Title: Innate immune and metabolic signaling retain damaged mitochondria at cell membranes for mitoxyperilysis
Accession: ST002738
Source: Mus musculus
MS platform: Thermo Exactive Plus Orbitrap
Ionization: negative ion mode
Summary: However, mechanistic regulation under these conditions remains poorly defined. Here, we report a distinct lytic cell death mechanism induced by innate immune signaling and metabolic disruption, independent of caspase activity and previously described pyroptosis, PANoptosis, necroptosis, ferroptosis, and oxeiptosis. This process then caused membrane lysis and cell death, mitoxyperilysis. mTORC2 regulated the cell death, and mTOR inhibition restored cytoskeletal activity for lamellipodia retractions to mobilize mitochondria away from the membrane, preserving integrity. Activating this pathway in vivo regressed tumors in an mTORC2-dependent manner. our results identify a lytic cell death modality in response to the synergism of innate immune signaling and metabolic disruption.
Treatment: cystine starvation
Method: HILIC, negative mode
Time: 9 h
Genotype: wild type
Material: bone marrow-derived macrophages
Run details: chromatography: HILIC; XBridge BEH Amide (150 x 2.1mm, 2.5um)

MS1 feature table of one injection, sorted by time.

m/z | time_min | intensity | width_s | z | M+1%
318.080 | 19.06 | 1.4e5 | 9 | - | -
479.988 | 19.06 | 1.2e5 | 14 | - | -
395.985 | 19.06 | 1.0e5 | 14 | - | -
131.035 | 19.06 | 8.0e4 | 14 | - | -
329.503 | 19.10 | 8.7e5 | 9 | - | -
471.121 | 19.10 | 3.1e5 | 17 | - | -
681.997 | 19.10 | 3.0e5 | 9 | - | -
141.000 | 19.10 | 2.9e5 | 14 | - | -
553.123 | 19.10 | 2.6e5 | 12 | - | -
560.988 | 19.10 | 2.4e5 | 59 | - | -
330.005 | 19.10 | 1.7e5 | 14 | - | -
321.130 | 19.10 | 1.6e5 | 45 | - | -
403.133 | 19.10 | 1.4e5 | 14 | - | -
717.132 | 19.10 | 1.3e5 | 12 | - | -
179.056 | 19.10 | 1.2e5 | 19 | - | -
140.983 | 19.10 | 9.3e4 | 47 | - | -
221.066 | 19.10 | 8.6e4 | 17 | - | -
201.020 | 19.10 | 7.5e4 | 38 | - | -
341.025 | 19.10 | 3.7e4 | 12 | - | -
274.152 | 19.14 | 4.2e5 | 12 | - | -
341.109 | 19.14 | 2.7e5 | 14 | - | -
509.021 | 19.14 | 1.3e5 | 36 | - | -
356.155 | 19.14 | 1.2e5 | 9 | - | -
171.103 | 19.14 | 1.2e5 | 31 | - | -
329.097 | 19.14 | 1.2e5 | 12 | - | -
141.051 | 19.14 | 1.1e5 | 21 | - | -
504.021 | 19.14 | 9.8e4 | 26 | - | -
520.161 | 19.14 | 8.8e4 | 14 | - | -
127.897 | 19.14 | 4.3e4 | 19 | - | -
320.034 | 19.14 | 4.1e4 | 21 | - | -
326.170 | 19.18 | 1.2e5 | 9 | - | -
140.985 | 19.18 | 7.0e4 | 21 | - | -
141.048 | 19.18 | 6.8e4 | 36 | - | -
128.005 | 19.18 | 6.6e4 | 14 | - | -
741.074 | 19.22 | 3.2e5 | 9 | 3 | 137
764.054 | 19.22 | 1.9e5 | 7 | - | -
279.450 | 19.22 | 1.9e5 | 17 | - | -
347.040 | 19.22 | 1.2e5 | 134 | - | -
749.071 | 19.22 | 1.1e5 | 12 | - | -
450.040 | 19.22 | 7.4e4 | 57 | - | -
702.029 | 19.22 | 7.0e4 | 50 | - | -
309.506 | 19.22 | 6.9e4 | 7 | - | -
604.209 | 19.26 | 6.3e5 | 19 | - | -
225.099 | 19.26 | 5.5e5 | 12 | - | -
154.028 | 19.26 | 4.1e5 | 45 | - | -
234.976 | 19.26 | 3.4e5 | 47 | - | -
383.120 | 19.26 | 2.4e5 | 19 | - | -
442.017 | 19.26 | 2.3e5 | 48 | - | -
307.102 | 19.26 | 2.0e5 | 10 | - | -
547.125 | 19.26 | 1.5e5 | 14 | - | -
656.998 | 19.26 | 1.3e5 | 57 | - | -
263.012 | 19.26 | 1.2e5 | 67 | - | -
144.025 | 19.26 | 1.1e5 | 14 | - | -
410.987 | 19.26 | 9.4e4 | 43 | - | -
485.980 | 19.26 | 9.2e4 | 26 | - | -
422.919 | 19.26 | 8.1e4 | 78 | - | -
211.061 | 19.26 | 6.5e4 | 21 | - | -
149.061 | 19.26 | 6.5e4 | 17 | - | -
345.010 | 19.26 | 6.1e4 | 33 | - | -
140.797 | 19.26 | 5.4e4 | 46 | - | -
548.038 | 19.26 | 5.2e4 | 19 | - | -
652.025 | 19.26 | 3.5e4 | 14 | - | -
443.140 | 19.30 | 7.5e5 | 19 | 1 | 16
425.130 | 19.30 | 2.9e5 | 14 | - | -
544.188 | 19.30 | 2.9e5 | 21 | 1 | 33
525.143 | 19.30 | 2.5e5 | 21 | 1 | 24
686.214 | 19.30 | 2.5e5 | 10 | - | -
316.979 | 19.30 | 1.3e5 | 21 | - | -
655.017 | 19.30 | 1.2e5 | 24 | - | -
607.147 | 19.30 | 1.2e5 | 17 | - | -
768.220 | 19.30 | 1.0e5 | 12 | - | -
465.122 | 19.30 | 9.3e4 | 21 | - | -
141.064 | 19.30 | 9.2e4 | 59 | - | -
510.061 | 19.30 | 8.8e4 | 24 | - | -
140.989 | 19.30 | 6.3e4 | 43 | - | -
591.025 | 19.30 | 5.7e4 | 26 | - | -
504.922 | 19.30 | 3.4e4 | 24 | - | -
199.170 | 19.30 | 3.2e4 | 19 | - | -
736.017 | 19.34 | 5.4e5 | 24 | 1 | 21
818.021 | 19.34 | 2.8e5 | 26 | 1 | 30
340.015 | 19.34 | 2.3e5 | 29 | - | -
342.895 | 19.34 | 1.0e5 | 19 | - | -
366.965 | 19.34 | 8.2e4 | 52 | - | -
161.046 | 19.34 | 8.2e4 | 17 | - | -
448.968 | 19.34 | 7.0e4 | 14 | - | -
141.238 | 19.34 | 4.8e4 | 43 | - | -
612.012 | 19.34 | 4.7e4 | 21 | - | -
570.186 | 19.38 | 3.7e5 | 12 | 2 | 55
287.147 | 19.38 | 3.5e5 | 12 | - | -
492.155 | 19.38 | 1.9e5 | 12 | - | -
467.941 | 19.38 | 1.4e5 | 29 | - | -
561.181 | 19.38 | 1.4e5 | 10 | - | -
620.711 | 19.38 | 1.2e5 | 12 | - | -
313.982 | 19.38 | 9.4e4 | 19 | - | -
574.159 | 19.38 | 9.0e4 | 7 | - | -
465.961 | 19.38 | 7.7e4 | 38 | - | -
311.984 | 19.38 | 6.6e4 | 34 | - | -
670.909 | 19.38 | 4.6e4 | 17 | - | -
246.939 | 19.38 | 3.1e4 | 14 | - | -
246.146 | 19.42 | 7.2e5 | 14 | 1 | 13
